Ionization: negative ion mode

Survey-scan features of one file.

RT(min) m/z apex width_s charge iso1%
16.73 695.509 4.1e1 4 - -
16.73 135.895 2.7e1 18 - -
16.73 762.580 1.3e1 4 - -
16.73 890.679 5.0e1 11 - -
16.73 831.612 5.0e1 7 - -
16.73 920.668 3.6e1 3 - -
16.73 712.494 3.0e1 7 - -
16.73 907.684 2.6e1 4 - -
16.74 933.672 4.3e1 4 - -
16.74 995.733 2.7e1 7 - -
16.74 922.649 2.5e1 8 - -
16.74 751.573 2.2e1 7 - -
16.75 1051.762 4.9e1 6 - -
16.75 1008.727 4.7e1 14 - -
16.75 1023.723 3.9e1 6 - -
16.75 801.591 3.4e1 5 - -
16.75 118.898 2.1e1 4 - -
16.76 993.741 4.3e1 8 - -
16.76 775.623 2.5e1 9 - -
16.76 924.667 2.0e1 2 - -
16.77 797.591 3.7e1 9 - -
16.77 765.614 1.8e1 5 - -
16.78 1035.707 4.5e1 4 - -
16.78 719.501 2.4e1 4 - -
16.78 820.580 2.0e1 3 - -
16.78 1085.740 1.5e1 4 - -
16.79 1078.753 5.4e1 5 - -
16.79 952.659 2.1e1 3 - -
16.79 349.240 4.0e1 10 - -
16.79 293.175 2.7e1 5 - -
16.79 542.426 2.2e1 8 - -
16.79 1110.777 2.0e1 4 - -
16.80 803.570 4.9e1 4 - -
16.80 523.342 4.3e1 3 - -
16.80 696.528 3.3e1 6 - -
16.80 928.670 2.9e1 6 - -
16.80 767.620 2.4e1 4 - -
16.80 906.670 2.2e1 3 - -
16.81 1079.764 4.7e1 5 - -
16.82 937.660 3.4e1 7 - -
